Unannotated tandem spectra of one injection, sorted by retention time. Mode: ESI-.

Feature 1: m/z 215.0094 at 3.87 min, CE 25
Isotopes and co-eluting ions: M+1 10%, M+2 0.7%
214.960, 1
215.009, 100
215.048, 1
215.057, 1
215.128, 1

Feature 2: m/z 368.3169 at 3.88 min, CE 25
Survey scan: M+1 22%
86.904, 1
99.925, 9
107.021, 2
110.946, 2
116.928, 3
130.086, 38
187.941, 2
272.915, 1
301.229, 5
324.328, 4
368.317, 100

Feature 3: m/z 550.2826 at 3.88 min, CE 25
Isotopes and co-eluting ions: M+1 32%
96.959, 4
110.936, 2
144.899, 2
301.204, 3
301.237, 3
379.840, 2
465.227, 3
465.304, 100
466.309, 7
550.282, 76

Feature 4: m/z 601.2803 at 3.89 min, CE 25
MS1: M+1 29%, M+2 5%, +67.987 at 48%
228.109, 6
228.132, 10
296.264, 4
301.233, 7
316.390, 5
465.240, 3
465.304, 100
494.778, 5
507.296, 18
513.435, 4
533.289, 27

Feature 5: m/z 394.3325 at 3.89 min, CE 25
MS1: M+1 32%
99.925, 4
130.086, 41
144.900, 1
151.021, 1
174.956, 1
187.965, 1
190.197, 1
301.204, 1
301.238, 1
350.344, 4
382.684, 1
394.332, 100

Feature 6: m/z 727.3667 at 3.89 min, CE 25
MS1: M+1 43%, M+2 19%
100.932, 8
115.920, 100
158.975, 77
176.023, 5
301.207, 10
301.242, 7
465.305, 11
523.262, 8
538.717, 5

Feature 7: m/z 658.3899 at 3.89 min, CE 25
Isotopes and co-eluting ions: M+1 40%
84.019, 4
99.924, 6
116.928, 16
195.102, 6
283.263, 6
375.121, 5
379.158, 100

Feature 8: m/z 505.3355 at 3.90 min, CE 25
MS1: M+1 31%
129.998, 4
227.222, 8
227.243, 7
251.061, 4
280.236, 6
281.071, 8
283.067, 5
288.761, 4
301.211, 6
409.919, 5
459.326, 6
505.335, 100

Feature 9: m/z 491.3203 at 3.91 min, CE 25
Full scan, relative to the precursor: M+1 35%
96.959, 10
185.130, 6
210.268, 5
334.120, 6
454.939, 5
491.320, 100

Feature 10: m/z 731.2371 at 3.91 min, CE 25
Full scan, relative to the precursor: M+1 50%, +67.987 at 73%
85.067, 9
174.956, 30
301.221, 25
465.306, 11
471.292, 9
595.264, 100

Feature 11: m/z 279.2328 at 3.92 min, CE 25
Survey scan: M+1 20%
226.919, 1
279.233, 100

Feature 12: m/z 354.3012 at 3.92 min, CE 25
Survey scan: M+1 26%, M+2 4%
88.039, 45
99.925, 7
144.902, 2
175.906, 2
187.035, 2
301.213, 3
354.301, 100

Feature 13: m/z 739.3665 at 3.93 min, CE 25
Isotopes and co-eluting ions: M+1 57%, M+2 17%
100.932, 8
115.920, 100
158.974, 95
164.181, 7
271.145, 7

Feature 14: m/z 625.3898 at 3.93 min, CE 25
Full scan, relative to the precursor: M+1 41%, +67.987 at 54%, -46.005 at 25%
81.069, 18
90.867, 21
142.062, 21
277.121, 100
383.699, 19

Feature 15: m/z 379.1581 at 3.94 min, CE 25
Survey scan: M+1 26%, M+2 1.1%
99.925, 20
100.932, 2
115.920, 11
116.927, 28
117.935, 1
146.961, 1
174.955, 9
229.016, 1
242.942, 2
262.870, 1
317.158, 1
322.088, 1
335.170, 3
349.147, 1
361.147, 2
367.157, 2
370.422, 1
375.128, 4
379.158, 100

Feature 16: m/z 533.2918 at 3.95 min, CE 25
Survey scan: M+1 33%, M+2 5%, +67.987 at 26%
96.959, 2
227.798, 1
465.304, 100
533.291, 8

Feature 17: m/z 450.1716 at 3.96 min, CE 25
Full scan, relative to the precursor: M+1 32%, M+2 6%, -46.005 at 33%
99.925, 92
100.932, 13
115.920, 100
116.927, 14
144.922, 32
227.766, 8
227.788, 12
243.219, 6
390.401, 6
405.173, 65
419.154, 9

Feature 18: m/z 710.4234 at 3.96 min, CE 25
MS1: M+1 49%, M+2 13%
99.925, 19
115.919, 19
116.928, 15
118.968, 6
239.887, 5
301.223, 14
308.970, 5
368.089, 6
379.158, 16
387.163, 8
405.174, 100
419.155, 8
431.189, 11
466.308, 11

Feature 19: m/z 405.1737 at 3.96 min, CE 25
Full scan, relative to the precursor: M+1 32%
99.925, 43
100.925, 1
100.932, 3
115.920, 32
116.928, 30
117.935, 1
127.956, 1
142.943, 2
171.946, 1
212.986, 2
225.993, 1
229.023, 1
233.999, 2
242.996, 1
252.009, 3
253.016, 1
266.025, 1
306.059, 1
361.185, 2
387.165, 9
401.141, 5
405.174, 100

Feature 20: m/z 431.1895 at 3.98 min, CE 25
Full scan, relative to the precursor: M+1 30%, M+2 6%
99.925, 54
100.933, 2
115.920, 27
116.927, 34
158.977, 1
197.091, 1
230.068, 1
241.018, 1
255.032, 2
262.029, 1
271.027, 2
280.039, 3
281.048, 7
294.057, 4
302.062, 2
320.071, 3
387.203, 2
409.144, 1
413.180, 4
425.145, 1
427.158, 14
431.189, 100

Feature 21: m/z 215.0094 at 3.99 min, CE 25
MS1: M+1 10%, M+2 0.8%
214.960, 1
215.009, 100
215.048, 1
215.057, 1
215.128, 1

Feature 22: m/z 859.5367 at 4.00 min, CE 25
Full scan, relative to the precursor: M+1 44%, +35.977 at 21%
98.044, 7
115.921, 7
226.856, 27
277.182, 21
301.216, 16
374.179, 9
389.235, 9
551.340, 30
576.171, 7
607.393, 9
641.371, 23
656.671, 8
662.824, 9
859.539, 100

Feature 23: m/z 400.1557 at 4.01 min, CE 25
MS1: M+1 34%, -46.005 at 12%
99.925, 62
115.920, 62
332.267, 45
355.157, 100

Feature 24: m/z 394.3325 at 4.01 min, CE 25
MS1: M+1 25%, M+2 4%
99.925, 2
127.829, 1
130.086, 39
145.941, 1
174.955, 1
189.931, 1
190.927, 1
301.216, 1
335.806, 1
348.948, 1
350.343, 4
382.243, 1
394.332, 100

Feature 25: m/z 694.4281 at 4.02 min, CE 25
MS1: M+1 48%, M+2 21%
91.932, 7
99.924, 15
171.102, 10
174.955, 8
230.175, 10
301.226, 17
362.155, 22
388.173, 18
395.158, 9
414.190, 19
598.361, 9
694.427, 100

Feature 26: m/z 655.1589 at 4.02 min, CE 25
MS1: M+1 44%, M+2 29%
91.021, 52
93.008, 34
123.963, 37
128.895, 35
148.057, 39
165.040, 70
223.028, 49
227.967, 100
337.759, 43

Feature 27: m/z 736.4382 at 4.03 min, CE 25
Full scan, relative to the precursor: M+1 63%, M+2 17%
75.066, 3
99.925, 41
115.920, 24
116.928, 25
387.162, 7
401.150, 3
405.174, 100
413.177, 5
419.155, 8
427.155, 5
431.190, 91
434.016, 4
445.171, 6

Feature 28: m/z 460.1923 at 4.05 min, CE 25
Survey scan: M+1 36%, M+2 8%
90.903, 35
99.925, 100
113.849, 35
115.920, 49
116.927, 68
213.868, 37
246.127, 42
372.920, 42
414.188, 52
460.195, 71

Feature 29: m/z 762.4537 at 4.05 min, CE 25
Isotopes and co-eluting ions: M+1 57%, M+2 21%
99.925, 22
115.919, 10
116.928, 13
227.037, 1
280.041, 2
281.048, 4
294.055, 3
301.227, 2
302.060, 1
320.071, 3
374.893, 1
413.177, 3
427.159, 8
431.189, 100
445.170, 9
740.045, 1

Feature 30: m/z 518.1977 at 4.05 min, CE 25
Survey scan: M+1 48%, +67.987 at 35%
99.924, 100
101.026, 54
115.920, 94
116.927, 79
214.023, 48
215.234, 53
301.217, 72
494.058, 57
518.201, 76

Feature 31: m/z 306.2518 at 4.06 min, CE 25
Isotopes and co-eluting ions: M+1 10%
83.918, 4
105.893, 4
110.934, 5
144.891, 5
174.954, 5
306.252, 100

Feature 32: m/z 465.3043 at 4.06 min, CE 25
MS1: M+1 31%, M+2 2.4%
96.959, 6
465.304, 100

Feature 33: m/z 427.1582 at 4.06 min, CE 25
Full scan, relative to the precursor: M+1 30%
97.930, 100
99.008, 9
99.925, 29
110.939, 9
113.925, 34
114.933, 49
115.920, 44
116.928, 13
227.807, 17
266.112, 7
301.231, 12
318.080, 11
411.181, 9
425.165, 17

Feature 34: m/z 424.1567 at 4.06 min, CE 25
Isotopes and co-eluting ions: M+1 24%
86.928, 13
94.057, 11
94.064, 12
99.925, 77
110.941, 11
115.920, 70
116.928, 17
118.899, 41
144.923, 25
164.062, 12
174.876, 10
301.230, 32
379.158, 100

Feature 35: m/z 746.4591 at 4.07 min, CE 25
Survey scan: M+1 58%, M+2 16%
99.924, 22
115.920, 7
174.954, 5
226.948, 11
226.970, 5
301.210, 8
331.263, 10
396.176, 9
414.188, 94
428.166, 7
429.172, 14
447.187, 29
746.458, 100

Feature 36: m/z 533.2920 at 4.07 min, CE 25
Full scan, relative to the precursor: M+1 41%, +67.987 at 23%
99.907, 2
101.019, 2
106.985, 2
192.928, 2
301.220, 5
465.304, 100
533.292, 10

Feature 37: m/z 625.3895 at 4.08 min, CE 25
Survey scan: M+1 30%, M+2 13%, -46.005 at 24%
135.912, 36
141.130, 41
264.094, 39
277.122, 100
282.809, 41
298.793, 34

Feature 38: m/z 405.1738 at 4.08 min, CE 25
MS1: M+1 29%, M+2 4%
99.925, 40
100.932, 2
114.948, 2
115.920, 29
116.928, 28
144.897, 1
200.920, 2
229.029, 3
252.009, 2
361.183, 2
387.161, 8
401.144, 4
405.174, 100

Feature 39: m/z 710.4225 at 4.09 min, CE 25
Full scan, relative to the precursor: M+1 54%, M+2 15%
82.015, 9
99.925, 18
115.919, 14
116.928, 24
142.015, 9
301.220, 25
314.660, 12
357.850, 10
379.157, 100
405.173, 12
431.192, 72

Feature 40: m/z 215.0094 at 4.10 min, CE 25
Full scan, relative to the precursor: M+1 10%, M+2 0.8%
214.960, 1
215.009, 100
215.048, 1
215.058, 1
215.127, 1

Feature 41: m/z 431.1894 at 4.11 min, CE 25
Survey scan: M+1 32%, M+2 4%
99.925, 52
100.932, 3
115.920, 23
116.927, 31
158.977, 1
199.976, 2
254.026, 1
255.036, 1
271.028, 2
280.040, 3
281.048, 7
294.057, 5
295.029, 1
301.233, 1
302.061, 2
320.072, 4
351.127, 1
387.199, 2
399.123, 16
413.180, 4
427.158, 14
431.189, 100

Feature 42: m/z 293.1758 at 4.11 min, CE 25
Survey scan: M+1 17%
96.959, 2
193.159, 8
207.139, 1
220.147, 17
221.154, 73
236.105, 100
236.133, 2
249.186, 3
293.178, 68

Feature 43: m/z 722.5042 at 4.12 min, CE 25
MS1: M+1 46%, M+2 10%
144.889, 1
227.895, 1
227.917, 1
281.248, 1
283.264, 23
284.268, 1
301.224, 1
366.132, 1
722.502, 100

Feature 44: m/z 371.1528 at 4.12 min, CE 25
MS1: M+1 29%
75.891, 2
87.935, 2
115.920, 11
135.871, 1
248.032, 2
283.263, 2
303.232, 3
324.357, 2
325.257, 2
339.163, 6
354.151, 2
371.153, 100

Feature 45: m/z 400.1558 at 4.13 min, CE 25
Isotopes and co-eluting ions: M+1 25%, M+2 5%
99.925, 64
100.933, 6
110.941, 1
115.920, 66
116.928, 14
144.923, 28
155.926, 1
184.958, 1
311.169, 2
332.268, 8
343.159, 2
355.158, 100
355.209, 2
356.179, 1

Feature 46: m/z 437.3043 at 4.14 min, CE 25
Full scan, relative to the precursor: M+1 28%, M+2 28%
152.996, 13
158.978, 14
228.834, 12
255.233, 21
270.240, 8
301.238, 10
340.142, 10
369.214, 30
437.310, 100

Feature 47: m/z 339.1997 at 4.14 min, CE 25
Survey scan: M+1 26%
75.007, 4
101.023, 5
158.928, 3
208.978, 2
287.250, 2
301.229, 4
339.200, 100

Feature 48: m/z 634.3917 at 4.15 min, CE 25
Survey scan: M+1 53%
84.046, 36
105.011, 36
171.101, 64
355.158, 100
379.161, 60
592.277, 37

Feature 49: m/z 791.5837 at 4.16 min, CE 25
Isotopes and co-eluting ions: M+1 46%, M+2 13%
283.264, 100
284.267, 5
351.251, 1
723.596, 27
791.584, 7

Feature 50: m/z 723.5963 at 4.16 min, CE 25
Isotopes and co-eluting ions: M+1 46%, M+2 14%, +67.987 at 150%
283.264, 100
284.267, 5
723.604, 7

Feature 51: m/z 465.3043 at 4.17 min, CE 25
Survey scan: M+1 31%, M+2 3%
96.959, 6
465.304, 100

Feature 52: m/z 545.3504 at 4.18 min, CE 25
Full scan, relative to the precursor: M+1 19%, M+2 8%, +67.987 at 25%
110.940, 4
113.023, 26
117.035, 8
125.023, 5
143.034, 3
152.995, 7
157.030, 11
169.031, 14
187.041, 22
201.056, 19
226.956, 14
238.003, 4
261.079, 15
269.816, 4
283.264, 63
301.217, 8
425.305, 7
455.316, 11
485.330, 26
545.352, 100

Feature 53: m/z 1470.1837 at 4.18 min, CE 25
221.252, 3
283.228, 3
283.264, 100
283.301, 3
284.268, 34
723.596, 13
724.598, 16

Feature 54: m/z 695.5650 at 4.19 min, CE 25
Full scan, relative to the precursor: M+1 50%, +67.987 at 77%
103.966, 2
110.113, 2
110.937, 3
122.842, 2
227.051, 8
255.232, 19
256.238, 3
283.264, 100
284.268, 3
301.234, 5
695.566, 19

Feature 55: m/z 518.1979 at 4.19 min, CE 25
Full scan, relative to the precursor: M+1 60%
161.894, 100
432.372, 73
450.245, 84
462.061, 76

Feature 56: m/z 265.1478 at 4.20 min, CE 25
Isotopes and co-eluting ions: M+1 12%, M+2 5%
96.959, 6
265.148, 100

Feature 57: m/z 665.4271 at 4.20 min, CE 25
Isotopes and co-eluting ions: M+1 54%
174.955, 46
199.043, 15
201.150, 20
226.864, 46
255.233, 77
283.264, 100
284.268, 18
301.229, 39
461.222, 54
597.267, 21

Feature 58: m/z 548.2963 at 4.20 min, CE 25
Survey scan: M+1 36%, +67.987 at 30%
110.925, 4
156.043, 3
196.037, 8
210.138, 4
283.264, 77
295.877, 3
301.207, 5
480.311, 100
536.483, 4
548.303, 5

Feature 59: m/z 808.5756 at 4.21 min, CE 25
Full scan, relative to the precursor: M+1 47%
227.815, 12
255.233, 14
283.264, 100
284.268, 33
301.230, 9
309.232, 7
452.277, 9
659.571, 6
723.597, 22
724.595, 15
808.585, 52

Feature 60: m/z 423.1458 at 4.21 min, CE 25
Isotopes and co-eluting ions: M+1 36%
116.927, 5
255.235, 4
301.237, 7
355.158, 100
355.196, 3

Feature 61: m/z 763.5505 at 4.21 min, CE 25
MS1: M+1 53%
78.989, 4
110.937, 4
232.101, 5
251.202, 6
255.232, 25
283.232, 7
283.264, 100
284.268, 6
678.597, 5
695.567, 45

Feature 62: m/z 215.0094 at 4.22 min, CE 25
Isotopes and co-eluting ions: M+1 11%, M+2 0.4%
214.961, 1
214.970, 1
215.009, 100
215.048, 1
215.058, 1
215.128, 1

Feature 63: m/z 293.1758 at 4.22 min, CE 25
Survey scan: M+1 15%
96.959, 3
193.159, 7
220.146, 18
221.154, 67
221.180, 1
235.133, 1
236.105, 100
237.113, 1
249.185, 4
293.178, 83

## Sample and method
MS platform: Thermo Q Exactive Plus Orbitrap
Study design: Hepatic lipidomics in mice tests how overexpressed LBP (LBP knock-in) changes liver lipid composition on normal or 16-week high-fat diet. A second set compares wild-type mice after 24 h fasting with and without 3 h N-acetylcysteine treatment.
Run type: pooled QC
Method: negative mode, reversed phase C18
Sample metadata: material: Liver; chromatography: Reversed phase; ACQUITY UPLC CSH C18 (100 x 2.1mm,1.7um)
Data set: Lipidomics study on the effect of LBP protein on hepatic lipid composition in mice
